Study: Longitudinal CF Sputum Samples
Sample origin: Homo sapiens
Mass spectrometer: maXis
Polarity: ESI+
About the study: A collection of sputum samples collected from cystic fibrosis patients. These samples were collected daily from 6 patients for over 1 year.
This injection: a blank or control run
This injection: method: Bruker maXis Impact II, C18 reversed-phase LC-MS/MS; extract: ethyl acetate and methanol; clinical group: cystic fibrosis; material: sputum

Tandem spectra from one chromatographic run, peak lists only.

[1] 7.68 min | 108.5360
1) 86.9959 (434)
2) 96.0072 (1000)
3) 97.0292 (472)
4) 98.0118 (490)
5) 105.0137 (528)

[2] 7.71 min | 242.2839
1) 107.0802 (47)
2) 115.9696 (50)
3) 143.9938 (61)
4) 146.0653 (74)
5) 155.0055 (66)
6) 183.1125 (58)
7) 184.0760 (94)
8) 197.1103 (69)
9) 201.0098 (61)
10) 225.2186 (85)
11) 226.9529 (127)
12) 242.2844 (1000)

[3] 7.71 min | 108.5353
1) 87.0041 (73)
2) 96.0086 (340)
3) 97.5134 (188)
4) 97.7043 (48)
5) 98.5112 (1000)
6) 98.6333 (93)
7) 99.5115 (70)

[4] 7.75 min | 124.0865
1) 82.0256 (102)
2) 84.0511 (54)
3) 84.9575 (153)
4) 109.0381 (166)
5) 120.8951 (61)
6) 121.1633 (41)
7) 124.0861 (1000)

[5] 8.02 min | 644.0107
1) 164.1153 (135)
2) 226.1421 (92)
3) 243.0025 (164)
4) 289.1594 (97)
5) 314.0738 (135)
6) 337.9700 (155)
7) 369.1791 (130)
8) 372.8613 (111)
9) 419.8720 (101)
10) 437.4988 (116)
11) 462.9266 (116)
12) 509.8120 (97)
13) 524.7621 (121)
14) 540.0067 (155)
15) 540.1848 (145)
16) 543.9406 (135)
17) 572.3044 (121)
18) 573.6448 (155)
19) 581.1990 (130)
20) 585.7627 (106)
21) 588.5629 (135)
22) 619.0865 (155)
23) 621.0301 (130)
24) 624.0212 (106)
25) 631.7206 (126)
26) 636.6451 (135)
27) 641.3066 (116)
28) 644.0149 (1000)

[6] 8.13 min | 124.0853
1) 84.9582 (87)
2) 113.9672 (97)
3) 124.0850 (1000)

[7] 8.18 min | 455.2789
1) 81.0702 (46)
2) 87.0970 (38)
3) 123.1185 (43)
4) 127.0407 (30)
5) 136.9315 (30)
6) 170.9482 (45)
7) 172.9509 (58)
8) 186.1186 (30)
9) 217.0737 (33)
10) 247.2421 (33)
11) 258.9624 (30)
12) 294.9996 (35)
13) 339.2689 (35)
14) 339.2943 (46)
15) 379.7242 (45)
16) 380.2671 (49)
17) 392.1403 (43)
18) 397.0325 (40)
19) 410.1167 (48)
20) 414.2528 (36)
21) 414.7633 (118)
22) 415.7888 (48)
23) 417.2363 (40)
24) 420.0395 (35)
25) 424.7665 (32)
26) 434.8083 (56)
27) 441.3238 (78)
28) 455.2755 (1000)

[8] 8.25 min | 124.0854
1) 100.0332 (107)
2) 118.0303 (43)
3) 124.0850 (1000)

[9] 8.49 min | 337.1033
1) 74.9247 (94)
2) 148.8995 (79)
3) 189.0073 (47)
4) 206.0219 (75)
5) 272.8713 (98)
6) 313.1049 (79)
7) 319.2770 (110)
8) 320.8378 (87)
9) 330.8264 (79)
10) 331.2091 (189)
11) 334.9760 (87)
12) 337.1041 (1000)

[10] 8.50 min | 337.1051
1) 89.0604 (74)
2) 115.0369 (90)
3) 123.1155 (77)
4) 130.9971 (84)
5) 135.1121 (87)
6) 151.0934 (80)
7) 167.0734 (42)
8) 204.9310 (84)
9) 256.9379 (68)
10) 270.9695 (42)
11) 285.1330 (74)
12) 312.8675 (51)
13) 317.0000 (51)
14) 319.2858 (61)
15) 321.3286 (106)
16) 332.2115 (42)
17) 337.1029 (1000)

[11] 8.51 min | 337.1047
1) 109.0968 (121)
2) 130.0617 (81)
3) 172.0464 (62)
4) 242.9520 (114)
5) 261.9222 (92)
6) 294.1908 (103)
7) 312.8825 (62)
8) 313.2287 (118)
9) 316.0377 (92)
10) 323.6690 (132)
11) 326.9307 (55)
12) 331.2145 (44)
13) 335.1855 (99)
14) 337.1034 (1000)

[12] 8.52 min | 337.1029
1) 179.9972 (90)
2) 201.0121 (99)
3) 206.9447 (74)
4) 242.9461 (80)
5) 266.8584 (54)
6) 267.2267 (77)
7) 278.1570 (90)
8) 279.1220 (51)
9) 314.2783 (128)
10) 331.2159 (135)
11) 332.2368 (151)
12) 337.1067 (1000)

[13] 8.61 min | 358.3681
1) 131.0754 (25)
2) 186.9132 (34)
3) 248.9095 (42)
4) 294.9619 (38)
5) 299.1657 (61)
6) 322.7944 (27)
7) 327.9515 (48)
8) 333.2937 (33)
9) 333.9730 (36)
10) 335.1802 (42)
11) 336.2995 (67)
12) 337.0326 (31)
13) 339.3477 (57)
14) 351.9120 (54)
15) 358.3679 (1000)

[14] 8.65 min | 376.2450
1) 136.0592 (52)
2) 164.0970 (67)
3) 196.9735 (45)
4) 197.0987 (54)
5) 210.9005 (69)
6) 223.9229 (52)
7) 254.9617 (30)
8) 262.8958 (26)
9) 264.1183 (158)
10) 310.9247 (45)
11) 316.2369 (45)
12) 331.2074 (39)
13) 335.8089 (41)
14) 337.0625 (63)
15) 344.0919 (60)
16) 345.3779 (91)
17) 371.7653 (78)
18) 374.3612 (45)
19) 376.2416 (1000)

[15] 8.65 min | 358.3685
1) 105.0354 (118)
2) 163.0764 (96)
3) 166.0248 (103)
4) 168.9801 (107)
5) 184.0801 (74)
6) 193.0066 (140)
7) 210.8985 (78)
8) 214.9836 (81)
9) 235.8411 (66)
10) 276.0101 (48)
11) 280.8990 (48)
12) 300.0802 (129)
13) 314.0094 (70)
14) 340.0736 (103)
15) 356.0952 (89)
16) 356.2656 (148)
17) 358.3664 (1000)

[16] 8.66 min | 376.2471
1) 135.0001 (83)
2) 136.1146 (87)
3) 140.0563 (109)
4) 164.1004 (118)
5) 164.8496 (83)
6) 225.8686 (122)
7) 232.0281 (118)
8) 264.1186 (65)
9) 276.9755 (87)
10) 279.0488 (70)
11) 296.9309 (70)
12) 297.1523 (114)
13) 316.2186 (74)
14) 339.9193 (57)
15) 340.9493 (79)
16) 356.1060 (118)
17) 364.9198 (61)
18) 374.2744 (74)
19) 374.3626 (83)
20) 376.2490 (1000)

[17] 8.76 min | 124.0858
1) 100.9528 (64)
2) 124.0860 (1000)

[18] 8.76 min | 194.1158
1) 89.0599 (149)
2) 100.9891 (95)
3) 111.0739 (53)
4) 135.0394 (95)
5) 136.0617 (69)
6) 136.9131 (99)
7) 140.0762 (76)
8) 153.9165 (65)
9) 155.0137 (69)
10) 164.0685 (92)
11) 170.9541 (73)
12) 176.0856 (80)
13) 194.1160 (1000)

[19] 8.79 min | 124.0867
1) 115.9644 (92)
2) 124.0855 (1000)

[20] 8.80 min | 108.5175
1) 77.9982 (866)
2) 87.0017 (1000)
3) 95.8829 (299)
4) 104.0165 (343)
5) 105.0134 (925)

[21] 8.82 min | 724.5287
1) 91.0565 (221)
2) 119.0837 (142)
3) 129.0712 (118)
4) 135.0732 (93)
5) 157.1369 (93)
6) 172.1181 (90)
7) 181.0235 (111)
8) 184.0670 (142)
9) 233.1163 (93)
10) 244.1258 (107)
11) 331.2777 (111)
12) 339.2805 (201)
13) 347.7871 (93)
14) 361.2726 (775)
15) 362.2628 (93)
16) 364.2305 (97)
17) 364.2634 (287)
18) 484.2793 (128)
19) 538.7382 (107)
20) 541.2923 (90)
21) 583.5144 (218)
22) 584.5161 (125)
23) 585.5146 (104)
24) 605.6876 (128)
25) 621.9896 (121)
26) 704.2448 (97)
27) 709.9516 (93)
28) 724.5358 (1000)

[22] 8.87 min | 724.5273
1) 120.9706 (115)
2) 121.1060 (193)
3) 123.0838 (133)
4) 157.1076 (174)
5) 159.1201 (128)
6) 163.1665 (151)
7) 184.0717 (509)
8) 225.9647 (124)
9) 267.2769 (147)
10) 279.2668 (399)
11) 308.2543 (138)
12) 330.2812 (243)
13) 339.2876 (514)
14) 361.2754 (1000)
15) 362.2788 (280)
16) 364.2552 (257)
17) 458.9961 (165)
18) 484.2851 (170)
19) 548.7885 (119)
20) 550.0974 (156)
21) 583.5034 (307)
22) 584.4432 (142)
23) 584.5121 (138)
24) 598.7119 (119)
25) 674.9568 (119)
26) 685.5380 (124)
27) 721.5904 (197)
28) 724.5352 (789)

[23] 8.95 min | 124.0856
1) 123.0895 (436)
2) 124.0330 (192)
3) 124.0541 (124)
4) 124.0864 (1000)

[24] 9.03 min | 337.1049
1) 109.0989 (90)
2) 158.8882 (60)
3) 173.9991 (124)
4) 180.9944 (73)
5) 192.9079 (103)
6) 193.1323 (162)
7) 266.9691 (115)
8) 272.0111 (60)
9) 292.9304 (107)
10) 296.3020 (103)
11) 300.1915 (107)
12) 304.1767 (98)
13) 318.9263 (56)
14) 331.2201 (128)
15) 335.2359 (64)
16) 337.1023 (1000)

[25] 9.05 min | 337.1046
1) 83.0827 (125)
2) 112.0770 (121)
3) 150.1344 (42)
4) 215.0680 (53)
5) 222.0280 (110)
6) 230.8766 (49)
7) 233.9437 (61)
8) 259.0591 (91)
9) 261.1391 (68)
10) 335.0373 (68)
11) 337.1029 (1000)

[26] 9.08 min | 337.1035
1) 93.0726 (49)
2) 118.9465 (61)
3) 274.9471 (30)
4) 283.0823 (30)
5) 301.2153 (51)
6) 329.9174 (23)
7) 337.1026 (1000)

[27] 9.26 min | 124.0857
1) 92.0113 (88)
2) 124.0867 (1000)

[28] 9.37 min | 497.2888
1) 152.9526 (60)
2) 155.0110 (64)
3) 180.9527 (89)
4) 199.1348 (64)
5) 232.9707 (92)
6) 258.9392 (113)
7) 264.9749 (67)
8) 268.2232 (85)
9) 290.9249 (74)
10) 331.2254 (64)
11) 364.1711 (71)
12) 408.9690 (57)
13) 413.3088 (92)
14) 423.2316 (89)
15) 432.0951 (96)
16) 434.0355 (96)
17) 448.7563 (106)
18) 457.2544 (64)
19) 462.2234 (110)
20) 462.2669 (96)
21) 465.4228 (89)
22) 467.0999 (71)
23) 494.2209 (103)
24) 494.5033 (60)
25) 494.8941 (82)
26) 495.2649 (99)
27) 495.3136 (67)
28) 497.2898 (1000)

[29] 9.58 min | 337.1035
1) 218.9090 (76)
2) 253.1149 (81)
3) 297.3353 (136)
4) 321.3169 (85)
5) 337.1052 (1000)

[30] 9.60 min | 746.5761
1) 97.1005 (21)
2) 180.0429 (20)
3) 184.0725 (1000)
4) 185.0793 (34)
5) 185.1294 (23)
6) 339.2972 (21)
7) 470.3097 (20)
8) 481.3504 (22)
9) 556.3339 (22)
10) 580.9700 (22)
11) 603.5037 (20)
12) 605.5571 (129)
13) 606.5540 (99)
14) 607.5649 (34)
15) 744.5825 (143)
